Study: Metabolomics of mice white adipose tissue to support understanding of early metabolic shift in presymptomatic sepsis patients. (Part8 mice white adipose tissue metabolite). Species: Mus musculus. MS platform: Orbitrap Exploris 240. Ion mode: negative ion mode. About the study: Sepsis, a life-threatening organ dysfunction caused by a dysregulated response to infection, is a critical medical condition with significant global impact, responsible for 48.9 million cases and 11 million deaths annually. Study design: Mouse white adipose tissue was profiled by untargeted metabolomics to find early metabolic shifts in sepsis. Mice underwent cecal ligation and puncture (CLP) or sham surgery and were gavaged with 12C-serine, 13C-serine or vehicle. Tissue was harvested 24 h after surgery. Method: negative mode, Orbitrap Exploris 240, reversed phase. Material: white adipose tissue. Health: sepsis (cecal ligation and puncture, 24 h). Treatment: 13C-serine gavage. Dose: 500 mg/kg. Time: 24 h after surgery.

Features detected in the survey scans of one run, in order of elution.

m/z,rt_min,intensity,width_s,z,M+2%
343.096,6.49,7.9e4,3,-,-
428.288,6.49,7.5e4,3,-,-
332.165,6.50,2.1e5,3,-,-
908.449,6.50,1.0e5,3,-,-
478.245,6.50,5.7e4,3,-,-
375.121,6.51,2.6e5,3,-,-
396.022,6.51,2.1e5,3,-,-
456.295,6.51,1.8e5,3,-,-
371.266,6.51,8.4e4,3,-,-
519.246,6.51,8.0e4,3,-,-
361.053,6.51,6.6e4,3,-,-
344.219,6.51,6.2e4,3,-,-
444.247,6.51,5.7e4,3,-,-
318.150,6.51,4.3e4,3,-,-
378.203,6.52,1.0e5,3,-,-
271.166,6.52,9.3e4,4,-,-
507.320,6.52,7.0e4,2,-,-
444.228,6.52,5.1e4,4,-,-
681.839,6.52,4.8e4,3,-,-
649.394,6.53,3.3e5,2,-,-
363.065,6.53,2.9e5,3,1,37
331.128,6.53,2.4e5,3,-,-
353.036,6.53,1.9e5,3,-,-
388.005,6.53,1.7e5,3,-,-
421.224,6.53,1.7e5,4,1,29
390.170,6.53,1.5e5,3,-,-
389.013,6.53,1.4e5,3,-,-
391.009,6.53,1.2e5,3,-,-
318.110,6.53,1.2e5,3,-,-
399.115,6.53,1.1e5,3,-,-
399.273,6.53,1.1e5,3,-,-
404.068,6.53,1.1e5,3,-,-
390.002,6.53,1.0e5,3,-,-
448.241,6.53,9.9e4,5,-,-
431.053,6.53,9.2e4,2,-,-
362.057,6.53,8.5e4,3,-,-
406.067,6.53,8.4e4,3,-,-
348.118,6.53,8.0e4,2,-,-
307.130,6.53,7.7e4,3,-,-
379.109,6.53,6.2e4,3,-,-
478.181,6.53,5.5e4,3,-,-
257.049,6.53,5.2e4,3,-,-
628.335,6.53,4.7e4,3,-,-
502.252,6.53,4.7e4,3,-,-
485.310,6.54,2.8e5,3,1,-
358.198,6.54,2.6e5,3,-,-
440.035,6.54,1.2e5,3,-,-
598.235,6.54,7.8e4,3,-,-
520.218,6.54,7.3e4,2,-,-
421.208,6.54,7.0e4,3,-,-
364.188,6.54,6.8e4,3,-,-
513.305,6.54,6.1e4,3,-,-
443.251,6.54,5.6e4,4,-,-
715.883,6.54,4.7e4,3,-,-
489.236,6.54,4.7e4,2,-,-
137.024,6.54,4.3e4,3,-,-
655.416,6.55,2.2e5,3,1,-
785.898,6.55,1.6e5,3,2,-
599.274,6.55,1.1e5,3,2,-
188.093,6.55,1.0e5,3,-,-
663.378,6.55,7.2e4,3,-,-
700.359,6.55,5.4e4,3,-,-
373.188,6.56,3.3e5,3,-,-
457.192,6.56,1.0e5,3,-,-
403.199,6.56,7.2e4,5,-,-
145.051,6.56,5.6e4,5,-,-
401.241,6.56,5.4e4,3,-,-
346.180,6.56,4.4e4,2,-,-
618.318,6.57,1.3e5,3,-,-
829.443,6.57,9.0e4,3,-,-
447.074,6.57,8.1e4,3,-,-
366.180,6.57,7.9e4,3,-,-
444.197,6.58,2.9e5,3,1,-
430.181,6.58,1.2e5,3,-,-
362.175,6.58,8.8e4,3,-,-
476.168,6.58,7.8e4,3,-,-
393.200,6.58,6.5e4,3,-,-
403.219,6.58,4.7e4,3,-,-
389.186,6.58,4.5e4,2,-,-
398.152,6.58,4.4e4,3,-,-
571.314,6.60,1.8e5,3,-,-
716.404,6.60,9.2e4,3,-,-
431.215,6.60,9.0e4,3,-,-
472.058,6.60,8.5e4,3,-,-
422.193,6.60,7.8e4,3,-,-
244.997,6.60,5.0e4,3,-,-
744.905,6.60,4.5e4,3,-,-
357.164,6.61,2.8e5,3,-,-
414.186,6.61,2.6e5,3,-,-
586.268,6.61,2.5e5,3,-,-
343.096,6.61,2.1e5,3,-,-
576.239,6.61,1.5e5,3,1,-
333.068,6.61,1.4e5,3,-,-
368.036,6.61,1.3e5,3,-,-
311.159,6.61,1.3e5,3,-,-
386.099,6.61,1.1e5,3,-,-
578.356,6.61,1.0e5,3,-,-
334.177,6.61,9.8e4,5,-,-
345.096,6.61,9.7e4,3,-,-
415.220,6.61,9.2e4,3,-,-
342.088,6.61,9.0e4,3,-,-
369.044,6.61,8.6e4,3,-,-
384.100,6.61,8.4e4,3,-,-
458.211,6.61,7.9e4,3,-,-
380.196,6.61,7.6e4,3,-,-
401.071,6.61,7.5e4,3,-,-
279.148,6.61,7.4e4,3,-,-
411.084,6.61,7.2e4,3,-,-
370.033,6.61,7.0e4,3,-,-
379.146,6.61,6.8e4,3,-,-
371.040,6.61,6.3e4,3,-,-
336.170,6.61,5.8e4,4,-,-
363.189,6.61,5.5e4,3,-,-
335.065,6.61,5.4e4,2,-,-
286.177,6.62,2.4e5,3,1,-
616.313,6.62,2.0e5,3,-,-
530.187,6.62,1.7e5,3,-,-
366.146,6.62,1.4e5,3,-,-
763.891,6.62,1.2e5,3,2,-
714.880,6.62,1.2e5,3,-,-
370.154,6.62,1.1e5,3,-,-
448.170,6.62,9.6e4,3,-,-
392.219,6.62,8.7e4,3,-,-
380.183,6.62,7.6e4,5,-,-
360.196,6.62,7.6e4,5,-,-
658.246,6.62,5.1e4,3,-,-
607.248,6.62,5.1e4,3,-,-
428.252,6.62,4.7e4,4,-,-
475.176,6.62,4.5e4,3,-,-
333.113,6.63,3.1e5,3,-,-
399.273,6.63,3.1e5,3,1,-
417.236,6.63,7.9e4,4,-,-
203.092,6.63,7.2e4,3,-,-
501.218,6.63,6.7e4,5,-,-
185.082,6.63,5.3e4,5,-,-
519.208,6.63,4.9e4,3,-,-
192.067,6.64,1.5e5,3,-,-
447.106,6.64,9.1e4,3,-,-
253.919,6.64,8.2e4,63,-,-
387.225,6.64,8.0e4,7,-,-
715.436,6.64,7.4e4,3,-,-
669.431,6.64,6.9e4,2,-,-
248.096,6.64,4.4e4,4,-,-
259.130,6.65,2.6e5,3,-,-
407.207,6.65,1.7e5,4,1,31
471.207,6.65,1.3e5,3,-,-
434.226,6.65,1.2e5,4,-,-
513.341,6.65,1.0e5,3,-,-
421.209,6.65,8.6e4,3,-,-
459.246,6.65,7.9e4,4,-,-
373.123,6.65,7.3e4,2,-,-
446.158,6.65,5.4e4,3,-,-
802.432,6.65,4.9e4,3,-,-
472.278,6.65,4.6e4,3,-,-
430.181,6.66,1.5e5,3,-,-
159.066,6.66,1.4e5,3,-,-
440.202,6.66,9.2e4,3,-,-
522.208,6.66,4.4e4,3,-,-
873.938,6.67,2.9e5,3,2,-
328.224,6.67,1.4e5,3,-,-
241.119,6.67,1.3e5,3,-,-
429.236,6.67,1.2e5,5,-,-
406.198,6.67,7.0e4,3,-,-
326.172,6.67,6.9e4,3,-,-
545.276,6.67,6.8e4,3,-,-
435.226,6.67,6.6e4,3,-,-
314.209,6.67,4.7e4,8,-,-
350.185,6.67,4.4e4,5,-,-
428.201,6.67,4.4e4,5,-,-
368.036,6.68,1.3e5,3,-,-
443.251,6.68,4.4e4,3,-,-
615.409,6.68,4.4e4,3,-,-
358.198,6.70,3.3e5,3,-,-
357.164,6.70,2.5e5,3,-,-
408.178,6.70,2.0e5,3,-,-
586.268,6.70,1.5e5,3,-,-
343.096,6.70,1.4e5,3,-,-
380.062,6.70,1.4e5,3,-,-
311.159,6.70,1.4e5,3,-,-
394.198,6.70,1.1e5,3,-,-
226.007,6.70,9.4e4,7,-,-
173.082,6.70,9.0e4,3,-,-
343.198,6.70,8.1e4,3,-,-
384.100,6.70,7.0e4,3,-,-
279.148,6.70,6.3e4,3,-,-
342.088,6.70,6.3e4,3,-,-
345.097,6.70,6.2e4,5,-,-
411.084,6.70,6.0e4,3,-,-
386.099,6.70,5.8e4,3,-,-
379.146,6.70,5.7e4,3,-,-
485.274,6.70,5.0e4,3,-,-
227.038,6.70,4.7e4,4,-,-
444.196,6.71,2.4e5,3,-,-
791.906,6.71,1.8e5,3,2,-
574.383,6.71,1.6e5,3,-,-
334.123,6.71,1.4e5,3,1,-
261.124,6.71,1.0e5,3,-,-
539.291,6.71,9.6e4,3,-,-
440.035,6.71,8.4e4,3,-,-
444.161,6.71,7.7e4,2,-,-
